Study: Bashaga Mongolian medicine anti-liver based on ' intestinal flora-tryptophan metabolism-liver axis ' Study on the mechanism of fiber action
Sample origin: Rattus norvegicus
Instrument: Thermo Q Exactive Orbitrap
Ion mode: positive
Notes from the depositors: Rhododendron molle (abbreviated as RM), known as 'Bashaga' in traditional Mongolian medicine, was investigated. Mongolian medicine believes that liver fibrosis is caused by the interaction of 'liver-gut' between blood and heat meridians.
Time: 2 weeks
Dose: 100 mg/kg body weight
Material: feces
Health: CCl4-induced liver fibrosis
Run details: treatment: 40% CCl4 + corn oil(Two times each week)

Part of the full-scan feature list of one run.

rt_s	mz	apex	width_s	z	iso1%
238	269.211	6.6e5	9	-	-
238	563.355	6.3e5	56	-	-
238	419.243	6.2e5	36	-	-
238	303.232	5.8e5	62	-	-
238	367.226	5.6e5	24	-	-
238	609.280	5.4e5	11	-	-
238	470.228	5.2e5	9	-	-
238	297.221	4.9e5	40	-	-
238	375.216	4.2e5	38	-	-
238	131.534	4.1e5	47	-	-
238	405.155	3.9e5	9	-	-
238	579.350	3.8e5	28	-	-
238	305.175	3.5e5	36	-	-
238	259.133	3.5e5	32	-	-
238	201.127	2.6e5	38	-	-
240	137.060	2.8e6	30	-	-
240	639.290	2.1e6	13	1	39
240	480.317	1.6e6	11	1	37
240	327.159	1.5e6	13	-	-
240	567.186	1.5e6	15	-	-
240	403.353	1.4e6	15	-	-
240	367.210	1.3e6	32	-	-
240	661.272	1.1e6	11	-	-
240	607.178	9.3e5	11	-	-
240	246.243	9.2e5	9	-	-
240	562.457	8.6e5	9	-	-
240	207.065	7.9e5	51	-	-
240	323.258	6.7e5	17	-	-
240	233.081	5.8e5	32	-	-
240	323.185	5.7e5	34	-	-
240	401.232	5.1e5	60	-	-
240	565.371	5.0e5	34	-	-
240	387.144	4.5e5	32	-	-
240	430.225	4.1e5	15	-	-
240	357.134	4.0e5	21	-	-
240	399.290	3.8e5	34	-	-
240	419.170	3.8e5	45	-	-
240	341.211	3.6e5	39	-	-
240	114.074	3.3e5	22	-	-
240	194.089	3.3e5	11	-	-
240	433.220	3.1e5	32	-	-
240	295.190	3.0e5	11	-	-
240	581.366	2.6e5	21	-	-
242	457.331	2.6e6	19	1	30
242	363.180	2.5e6	9	1	21
242	432.241	1.8e6	17	-	-
242	163.075	1.8e6	30	-	-
242	267.138	1.6e6	9	-	-
242	607.312	1.4e6	11	-	-
242	427.284	1.3e6	66	-	-
242	463.389	1.1e6	9	-	-
242	585.197	7.7e5	15	-	-
242	657.289	7.1e5	13	-	-
242	627.338	6.3e5	26	-	-
242	427.205	5.7e5	17	-	-
242	459.273	5.3e5	79	-	-
242	433.258	4.8e5	32	-	-
242	275.164	4.7e5	11	-	-
242	305.247	4.6e5	36	-	-
242	221.117	4.6e5	30	-	-
242	177.091	4.1e5	43	-	-
242	343.118	3.8e5	19	-	-
242	203.107	3.5e5	23	-	-
242	643.333	3.3e5	28	-	-
242	339.231	2.9e5	26	-	-
244	335.221	1.4e6	34	1	27
244	353.232	1.3e6	36	1	23
244	423.274	9.7e5	32	-	-
244	339.253	7.6e5	34	-	-
244	419.348	6.8e5	9	-	-
244	655.272	6.0e5	9	-	-
244	491.300	5.3e5	60	-	-
244	167.107	5.2e5	75	-	-
244	375.253	4.5e5	30	-	-
244	341.269	4.1e5	30	-	-
244	219.102	4.0e5	30	-	-
244	460.314	3.9e5	62	-	-
244	321.206	3.4e5	21	-	-
246	193.086	2.3e6	24	-	-
246	252.123	1.8e6	19	-	-
246	442.210	1.7e6	11	2	59
246	414.307	1.5e6	15	-	-
246	459.162	9.9e5	9	-	-
246	271.205	9.8e5	26	-	-
246	461.289	9.2e5	62	-	-
246	514.320	7.8e5	13	-	-
246	315.122	7.5e5	13	-	-
246	146.060	6.3e5	9	-	-
246	309.220	6.0e5	9	-	-
246	391.210	4.4e5	17	-	-
246	397.257	4.4e5	51	-	-
246	450.330	2.8e5	30	-	-
246	454.339	2.5e5	11	-	-
249	369.242	2.5e6	28	1	24
249	403.248	2.3e6	49	1	30
249	675.305	2.0e6	9	1	43
249	285.076	1.9e6	6	-	-
249	375.180	1.5e6	15	-	-
249	351.232	1.3e6	19	-	-
249	365.232	1.3e6	13	-	-
249	475.342	1.2e6	21	-	-
249	385.237	1.1e6	56	1	39
249	349.201	1.1e6	34	-	-
249	498.324	7.4e5	17	-	-
249	253.195	7.2e5	13	-	-
249	285.185	6.6e5	15	-	-
249	409.273	6.6e5	66	-	-
249	331.190	6.0e5	53	-	-
249	139.112	6.0e5	22	-	-
249	357.242	5.7e5	51	-	-
249	281.226	5.2e5	19	-	-
249	500.358	5.0e5	11	-	-
249	303.195	5.0e5	41	-	-
249	269.190	4.3e5	83	-	-
251	359.258	1.7e6	13	-	-
251	341.247	1.5e6	13	1	24
251	331.226	1.3e6	13	-	-
251	190.050	1.2e6	9	-	-
251	464.300	1.1e6	9	-	-
251	274.237	8.8e5	9	-	-
251	181.086	8.0e5	45	-	-
251	371.149	7.0e5	11	-	-
251	587.238	5.5e5	9	-	-
251	448.314	4.4e5	49	-	-
251	414.230	3.3e5	13	-	-
253	617.248	2.4e6	6	-	-
253	455.315	2.4e6	43	-	-
253	445.295	1.7e6	64	-	-
253	437.440	1.4e6	6	-	-
253	441.300	1.2e6	118	-	-
253	449.326	1.0e6	71	-	-
253	373.305	1.0e6	15	-	-
253	639.230	9.9e5	11	-	-
253	201.231	9.8e5	6	-	-
253	423.289	8.9e5	13	-	-
253	425.289	7.9e5	6	-	-
253	247.133	7.5e5	9	-	-
253	317.247	7.4e5	19	-	-
253	212.128	7.4e5	9	-	-
253	109.522	6.4e5	19	-	-
255	305.186	2.7e6	13	1	27
255	442.316	1.6e6	11	-	-
255	200.221	1.4e6	9	-	-
255	384.238	8.5e5	15	-	-
255	335.237	8.2e5	21	-	-
255	435.273	6.7e5	37	-	-
255	128.143	5.4e5	19	-	-
255	181.105	5.3e5	11	-	-
255	100.510	4.3e5	26	-	-
259	401.268	1.8e6	19	1	25
259	299.237	1.8e6	21	1	26
259	427.266	1.7e6	11	-	-
259	613.359	1.7e6	17	1	38
259	401.161	1.3e6	11	-	-
259	287.200	1.2e6	28	-	-
259	408.394	1.1e6	9	-	-
259	329.231	1.0e6	9	-	-
259	347.242	9.1e5	9	-	-
259	428.287	6.5e5	60	-	-
259	549.376	5.5e5	49	-	-
259	326.196	5.1e5	13	-	-
259	257.190	4.8e5	24	-	-
259	357.311	4.4e5	9	-	-
259	411.259	4.1e5	9	-	-
259	433.295	4.0e5	45	-	-
261	417.263	1.5e6	28	1	29
261	333.206	1.4e6	49	-	-
261	246.243	9.7e5	9	-	-
261	247.180	8.5e5	9	-	-
261	399.253	8.0e5	32	-	-
261	457.256	6.8e5	11	-	-
261	377.268	6.2e5	19	-	-
261	416.246	5.9e5	24	-	-
261	383.258	5.5e5	41	-	-
261	211.133	3.6e5	15	-	-
261	381.226	3.4e5	21	-	-
264	111.522	3.3e5	47	-	-
264	130.967	2.9e5	28	-	-
266	367.332	2.2e6	9	-	-
266	472.348	1.8e6	11	-	-
266	463.214	1.6e6	9	-	-
266	421.258	1.4e6	11	-	-
266	333.263	1.3e6	9	-	-
266	315.253	1.2e6	11	-	-
266	245.153	1.0e6	13	-	-
266	433.331	9.5e5	28	1	30
266	214.253	8.4e5	11	-	-
266	504.240	6.9e5	9	-	-
266	429.368	6.1e5	11	-	-
266	184.986	3.2e5	11	-	-
266	305.175	3.0e5	15	-	-
266	475.268	2.8e5	19	-	-
266	223.988	2.4e5	9	-	-
268	451.320	2.3e6	13	1	35
268	246.058	1.4e6	9	-	-
268	405.315	1.3e6	9	-	-
268	611.343	1.2e6	9	-	-
268	359.221	1.1e6	13	-	-
268	417.336	8.7e5	67	-	-
268	457.295	8.7e5	73	-	-
268	384.259	7.8e5	13	-	-
268	301.216	7.2e5	71	-	-
268	433.309	6.2e5	9	-	-
268	479.263	4.7e5	9	-	-
268	910.723	4.1e5	9	-	-
268	137.096	3.2e5	26	-	-
268	209.117	3.0e5	17	-	-
268	296.230	2.6e5	17	-	-
268	369.278	2.3e5	17	-	-
268	437.252	2.2e5	19	-	-
270	475.305	1.1e6	36	1	23
270	545.345	6.3e5	75	-	-
270	255.159	2.5e5	13	-	-
272	347.306	8.7e5	11	-	-
272	425.289	7.8e5	13	-	-
272	345.133	4.2e5	9	-	-
272	323.222	4.2e5	13	-	-
274	331.227	2.3e6	9	1	19
274	114.092	1.4e6	71	-	-
274	447.272	1.2e6	15	1	33
274	110.522	9.0e5	21	-	-
274	361.237	9.0e5	26	-	-
274	385.274	8.6e5	13	-	-
274	331.081	7.8e5	9	-	-
274	439.284	5.7e5	60	-	-
274	501.283	4.3e5	26	-	-
274	379.247	4.0e5	28	-	-
274	303.195	2.9e5	45	-	-
274	115.964	2.5e5	75	-	-
276	343.263	2.8e6	11	-	-
276	293.650	2.7e6	11	2	32
276	437.303	2.7e6	15	1	27
276	159.117	2.6e6	11	-	-
276	249.185	2.4e6	9	-	-
276	351.253	2.3e6	11	-	-
276	415.321	2.2e6	26	1	30
276	313.216	2.1e6	19	1	19
276	926.718	2.0e6	9	1	62
276	453.336	1.9e6	11	1	34
276	491.336	1.8e6	11	-	-
276	431.278	1.7e6	9	-	-
276	299.128	1.5e6	11	-	-
276	473.363	1.5e6	11	-	-
276	445.256	1.5e6	11	1	42
276	464.218	1.5e6	11	-	-
276	339.170	1.4e6	6	-	-
276	319.242	1.4e6	9	-	-
276	469.294	1.4e6	11	-	-
276	289.216	1.4e6	11	-	-
276	345.278	1.3e6	6	-	-
276	461.326	1.3e6	48	-	-
276	173.133	1.3e6	11	-	-
276	547.360	1.2e6	36	1	25
276	453.300	1.1e6	28	1	30
276	147.117	1.0e6	37	-	-
276	550.246	9.7e5	9	-	-
276	349.237	9.0e5	15	-	-
276	246.121	9.0e5	9	-	-
276	389.195	7.6e5	11	-	-
276	213.164	7.6e5	21	-	-
276	147.044	7.6e5	9	-	-
276	503.299	7.4e5	28	-	-
276	267.195	6.9e5	9	-	-
276	255.126	6.8e5	6	-	-
276	517.314	6.6e5	39	-	-
276	199.148	6.5e5	24	-	-
276	515.299	6.5e5	19	-	-
276	327.268	6.3e5	17	-	-
276	325.252	6.1e5	9	-	-
276	325.200	6.0e5	15	-	-
276	419.279	5.9e5	26	-	-
276	295.152	5.9e5	11	-	-
276	440.301	5.7e5	9	-	-
276	412.235	5.7e5	11	-	-
276	267.159	5.6e5	9	-	-
276	407.206	5.4e5	13	-	-
276	393.225	5.2e5	26	-	-
276	477.283	5.0e5	62	-	-
276	259.169	5.0e5	28	-	-
276	443.241	4.4e5	43	-	-
276	133.065	4.4e5	13	-	-
276	309.257	4.1e5	17	-	-
276	165.128	4.1e5	28	-	-
276	425.230	4.0e5	11	-	-
276	449.305	4.0e5	15	-	-
276	471.274	3.8e5	19	-	-
276	227.179	3.7e5	26	-	-
276	229.159	3.5e5	28	-	-
276	241.195	3.3e5	28	-	-
276	449.289	3.1e5	15	-	-
276	105.070	3.1e5	32	-	-
276	397.274	3.1e5	71	-	-
279	359.149	2.8e6	9	-	-
279	503.336	2.6e6	11	1	33
279	471.310	2.5e6	24	1	29
279	425.305	2.0e6	17	1	28
279	429.118	1.8e6	9	-	-
279	484.363	1.5e6	9	-	-
279	277.143	1.5e6	11	-	-
279	315.232	1.2e6	11	-	-
279	519.332	9.8e5	11	-	-
279	242.248	9.2e5	9	-	-
279	329.211	8.1e5	11	-	-
279	395.241	7.3e5	28	-	-
279	273.185	7.0e5	24	-	-
279	307.190	7.0e5	11	-	-
279	257.226	6.3e5	17	-	-
279	619.312	5.4e5	13	-	-
279	561.339	4.5e5	47	-	-
279	549.341	4.3e5	56	-	-
279	375.253	3.8e5	69	-	-
279	109.522	3.6e5	60	-	-
279	498.325	3.5e5	11	-	-
279	301.252	3.3e5	17	-	-
279	305.247	3.1e5	37	-	-
279	179.143	2.4e5	28	-	-
279	123.081	2.1e5	24	-	-
281	403.353	2.3e6	6	-	-
281	467.316	1.9e6	15	1	32
281	505.315	1.2e6	24	-	-
281	365.232	9.7e5	11	-	-
281	230.248	6.0e5	9	-	-
281	442.280	4.2e5	36	-	-
281	427.267	3.7e5	11	-	-
281	149.060	2.7e5	19	-	-
281	441.263	2.7e5	54	-	-
283	411.326	1.6e6	17	1	36
283	374.304	1.5e6	9	-	-
283	356.295	1.3e6	15	-	-
283	250.112	9.9e5	9	-	-
285	177.055	1.6e6	15	-	-
285	298.274	1.1e6	9	-	-
285	280.263	9.2e5	9	-	-
285	151.075	8.6e5	15	-	-
285	110.522	7.9e5	22	-	-
285	461.298	7.4e5	9	-	-
285	207.174	3.5e5	15	-	-
287	428.254	1.2e6	9	-	-
287	355.295	1.1e6	13	-	-
287	253.216	9.7e5	9	-	-
287	450.236	9.3e5	9	-	-
287	411.358	9.2e5	9	-	-
287	235.206	5.5e5	9	-	-
287	462.304	5.5e5	9	-	-
287	383.294	4.9e5	34	-	-
287	243.138	4.3e5	11	-	-
287	591.316	3.6e5	9	-	-
287	217.195	3.5e5	9	-	-
287	462.330	3.4e5	43	-	-
287	319.696	3.1e5	9	-	-
289	451.320	2.7e6	9	1	36
289	673.289	2.7e6	9	1	33
289	358.168	2.2e6	6	-	-
289	193.122	2.0e6	11	-	-
289	303.170	1.5e6	9	-	-
289	161.133	1.4e6	26	-	-
289	227.164	1.3e6	6	-	-
289	283.242	1.3e6	13	-	-
289	371.106	1.2e6	9	-	-
289	167.143	1.2e6	9	-	-
289	530.390	1.0e6	9	-	-
289	149.133	9.8e5	13	-	-
289	185.154	9.5e5	9	-	-
289	315.253	8.6e5	13	-	-
289	333.263	6.8e5	15	-	-
289	377.231	6.6e5	20	-	-
289	122.547	5.4e5	105	-	-
289	412.269	5.1e5	15	-	-
289	412.293	4.7e5	13	-	-
289	393.278	4.2e5	11	-	-
289	136.022	3.0e5	33	-	-
289	205.122	2.8e5	41	-	-
289	401.159	2.6e5	11	-	-
289	261.221	2.5e5	13	-	-
289	179.107	2.2e5	11	-	-
289	597.355	2.1e5	17	-	-
292	464.320	1.3e6	9	-	-
292	361.285	1.0e6	13	-	-
292	259.096	9.1e5	9	-	-
292	491.373	7.6e5	11	-	-
292	425.273	6.3e5	13	-	-
292	447.256	5.7e5	9	-	-
292	419.315	3.5e5	17	-	-
292	428.316	3.2e5	9	-	-
292	446.327	3.1e5	13	-	-
292	307.263	2.9e5	17	-	-
292	272.258	2.6e5	9	-	-
292	323.184	2.5e5	17	-	-
292	111.969	2.5e5	43	-	-
292	401.337	2.4e5	9	-	-
292	325.216	2.0e5	28	-	-
294	437.341	2.4e6	13	1	30
294	473.362	2.1e6	13	1	40
294	480.314	1.2e6	17	-	-
294	419.331	6.1e5	11	-	-
294	481.113	3.2e5	11	-	-
294	289.253	2.5e5	17	-	-
296	285.664	1.6e6	11	-	-
296	284.645	6.4e5	9	-	-
296	550.245	4.7e5	9	-	-
